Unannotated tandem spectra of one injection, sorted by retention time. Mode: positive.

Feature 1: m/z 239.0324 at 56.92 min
1) {56.9300, 19}
2) {59.0251, 13}
3) {72.9191, 26}
4) {89.0430, 33}
5) {91.0251, 97}
6) {95.0590, 16}
7) {105.0490, 33}
8) {123.0621, 12}
9) {211.0580, 13}
10) {221.0040, 100}

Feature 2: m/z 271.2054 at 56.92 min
1) {54.9220, 20}
2) {56.9640, 25}
3) {81.1130, 15}
4) {88.0540, 55}
5) {99.0860, 21}
6) {100.0530, 16}
7) {122.9670, 13}
8) {130.0580, 37}
9) {142.0660, 100}
10) {228.9661, 34}

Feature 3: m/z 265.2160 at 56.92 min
1) {56.9831, 100}
2) {59.0030, 46}
3) {69.0280, 43}
4) {95.0281, 40}
5) {120.9690, 39}
6) {158.9760, 36}
7) {162.9151, 96}
8) {164.0301, 40}
9) {177.0811, 48}
10) {198.0401, 40}

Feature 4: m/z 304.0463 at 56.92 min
1) {54.9830, 13}
2) {68.9710, 43}
3) {99.0470, 27}
4) {111.0650, 100}
5) {113.0480, 30}
6) {159.9960, 47}
7) {215.1181, 14}
8) {215.9720, 21}
9) {243.9641, 13}
10) {258.0431, 11}

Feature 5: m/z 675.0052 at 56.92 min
1) {240.1810, 24}
2) {383.6520, 100}
3) {398.7950, 31}
4) {425.6721, 22}
5) {468.1100, 22}
6) {497.0821, 29}
7) {509.9341, 87}
8) {510.9990, 21}
9) {551.7791, 44}
10) {552.1461, 22}

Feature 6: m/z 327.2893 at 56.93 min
1) {57.0010, 5}
2) {71.0700, 7}
3) {95.0571, 14}
4) {98.9530, 100}
5) {152.0540, 7}
6) {153.0350, 17}
7) {175.0530, 17}
8) {211.0230, 5}
9) {232.9270, 30}
10) {250.9930, 23}

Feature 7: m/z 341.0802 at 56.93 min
1) {54.9620, 17}
2) {72.9861, 59}
3) {81.0671, 4}
4) {91.0181, 55}
5) {99.0461, 100}
6) {324.9460, 21}

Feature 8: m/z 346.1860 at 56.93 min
1) {84.0600, 23}
2) {99.1020, 100}
3) {148.9570, 18}
4) {198.9491, 19}
5) {214.9831, 18}
6) {246.1050, 19}
7) {255.0490, 20}
8) {256.9510, 28}
9) {268.2330, 24}
10) {283.0321, 23}

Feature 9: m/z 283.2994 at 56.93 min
1) {54.8931, 10}
2) {88.0770, 37}
3) {142.0320, 100}

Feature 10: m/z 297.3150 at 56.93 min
1) {57.0350, 21}
2) {68.9730, 14}
3) {72.9930, 26}
4) {81.1011, 18}
5) {91.0350, 25}
6) {225.0910, 37}
7) {226.0290, 20}
8) {226.9850, 100}
9) {229.0200, 17}
10) {282.9311, 16}

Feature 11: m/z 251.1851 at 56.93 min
1) {56.9740, 41}
2) {58.9651, 100}
3) {59.9411, 32}
4) {85.0810, 25}
5) {150.0341, 22}
6) {195.9170, 53}
7) {197.8960, 29}
8) {207.9090, 21}
9) {224.0641, 31}
10) {235.1440, 72}

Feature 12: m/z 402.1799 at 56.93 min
1) {57.0271, 44}
2) {71.0840, 88}
3) {148.9391, 64}
4) {223.0240, 49}
5) {224.1281, 43}
6) {226.1010, 48}
7) {226.9490, 53}
8) {227.9890, 88}
9) {297.1630, 59}
10) {298.1210, 100}

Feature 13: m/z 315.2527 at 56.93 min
1) {56.9280, 100}
2) {81.0680, 34}
3) {82.9560, 43}
4) {102.1101, 31}
5) {121.0261, 32}
6) {139.0480, 51}
7) {202.9771, 94}
8) {203.8981, 40}
9) {215.9831, 81}
10) {226.9900, 34}

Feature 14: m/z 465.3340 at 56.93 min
1) {68.9870, 51}
2) {160.2100, 39}
3) {179.0591, 34}
4) {336.0540, 62}
5) {359.0380, 29}
6) {361.0850, 64}
7) {362.8040, 98}
8) {431.3051, 49}
9) {433.0551, 100}
10) {433.5110, 50}

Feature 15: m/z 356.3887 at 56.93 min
1) {57.0031, 37}
2) {73.0840, 52}
3) {74.0330, 27}
4) {90.9790, 100}
5) {91.9710, 47}
6) {161.0150, 25}
7) {177.0540, 24}
8) {249.1171, 36}
9) {285.0010, 57}
10) {285.9760, 95}

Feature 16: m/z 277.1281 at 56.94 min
1) {99.1301, 11}
2) {133.0260, 16}
3) {157.0430, 53}
4) {158.9961, 34}
5) {165.0310, 15}
6) {171.1910, 17}
7) {217.0450, 13}
8) {221.0610, 24}
9) {235.0930, 100}
10) {259.2131, 15}

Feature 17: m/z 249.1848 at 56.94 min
1) {56.9630, 59}
2) {81.0520, 54}
3) {101.0881, 79}
4) {162.0171, 50}
5) {166.0130, 74}
6) {175.9750, 50}
7) {203.9251, 84}
8) {206.0080, 95}
9) {222.0040, 100}
10) {232.0690, 100}

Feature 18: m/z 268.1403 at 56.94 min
1) {57.0010, 23}
2) {57.9300, 19}
3) {109.0720, 21}
4) {109.9920, 18}
5) {168.9201, 15}
6) {197.1140, 17}
7) {200.9390, 16}
8) {211.0500, 100}
9) {223.1720, 17}
10) {250.0001, 17}

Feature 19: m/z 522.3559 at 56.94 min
1) {85.0660, 6}
2) {104.1220, 54}
3) {167.0510, 7}
4) {184.0100, 100}
5) {216.0181, 9}
6) {285.0161, 6}
7) {285.3500, 7}
8) {339.2061, 7}
9) {401.2490, 6}
10) {504.2370, 7}

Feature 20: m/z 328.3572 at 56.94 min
1) {57.0000, 8}
2) {73.0140, 9}
3) {91.0911, 8}
4) {98.9181, 5}
5) {111.0680, 7}
6) {153.9290, 4}
7) {221.0621, 71}
8) {225.0181, 37}
9) {226.9631, 7}
10) {239.0020, 100}

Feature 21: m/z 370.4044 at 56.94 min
1) {71.0980, 8}
2) {149.0211, 65}
3) {150.0550, 45}
4) {166.9731, 59}
5) {168.0531, 34}
6) {225.9820, 8}
7) {282.0120, 23}
8) {299.2750, 26}
9) {300.1230, 100}
10) {327.9771, 25}

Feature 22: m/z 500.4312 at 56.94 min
1) {74.0551, 100}
2) {129.0290, 8}
3) {137.0550, 10}
4) {185.1040, 15}
5) {203.1440, 10}
6) {284.8871, 11}
7) {378.1250, 12}
8) {440.3721, 8}
9) {461.3661, 7}
10) {474.4331, 9}

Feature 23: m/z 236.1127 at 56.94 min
1) {55.9170, 14}
2) {56.9370, 54}
3) {57.9700, 19}
4) {95.0680, 35}
5) {104.0170, 22}
6) {133.0320, 10}
7) {140.9530, 38}
8) {179.2070, 13}
9) {180.1111, 41}
10) {219.0141, 100}

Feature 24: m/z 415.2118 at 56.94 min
1) {73.0250, 27}
2) {89.0670, 21}
3) {91.0090, 100}
4) {98.9920, 46}
5) {120.0560, 64}
6) {123.0561, 30}
7) {129.0500, 22}
8) {146.9280, 20}
9) {202.0211, 23}
10) {345.7980, 46}

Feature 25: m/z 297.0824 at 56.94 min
1) {73.0090, 33}
2) {74.0370, 22}
3) {91.0761, 26}
4) {92.0890, 19}
5) {99.0131, 32}
6) {225.9480, 53}
7) {227.0860, 64}
8) {228.0370, 100}
9) {281.9750, 25}
10) {284.0821, 51}

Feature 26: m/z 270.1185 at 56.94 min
1) {54.9440, 26}
2) {55.9180, 9}
3) {57.0370, 23}
4) {71.0681, 13}
5) {88.0431, 10}
6) {98.9950, 100}
7) {100.0940, 42}
8) {158.0350, 11}
9) {200.1040, 9}
10) {228.0491, 29}

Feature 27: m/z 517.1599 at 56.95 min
1) {90.9641, 14}
2) {221.1151, 68}
3) {225.0551, 100}
4) {226.2350, 9}
5) {239.0280, 72}
6) {284.9431, 9}
7) {295.2260, 15}
8) {340.7121, 7}
9) {355.0630, 23}
10) {499.4541, 10}

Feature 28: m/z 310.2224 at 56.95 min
1) {57.0210, 18}
2) {58.9211, 55}
3) {59.9470, 21}
4) {85.0761, 9}
5) {101.0611, 100}
6) {233.0301, 8}
7) {249.9771, 8}
8) {263.7921, 7}
9) {265.0191, 9}
10) {269.9460, 7}

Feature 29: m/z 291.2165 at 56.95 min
1) {56.9920, 88}
2) {58.9760, 27}
3) {68.9361, 34}
4) {107.0420, 28}
5) {121.0471, 100}
6) {122.8810, 29}
7) {133.0460, 28}
8) {179.0611, 48}
9) {197.1931, 27}
10) {245.2700, 31}

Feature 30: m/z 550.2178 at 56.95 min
1) {149.0260, 33}
2) {222.0330, 55}
3) {223.0380, 56}
4) {224.9861, 43}
5) {226.0350, 35}
6) {239.0201, 89}
7) {240.0141, 100}
8) {298.1290, 47}
9) {301.0760, 35}
10) {372.0101, 62}

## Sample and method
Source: Homo sapiens
MS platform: Orbitrap Eclipse
Sample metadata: method: MS/MS in quadrupole linear ion trap; material: plasma (NIST SRM 1950 reference material)
Study: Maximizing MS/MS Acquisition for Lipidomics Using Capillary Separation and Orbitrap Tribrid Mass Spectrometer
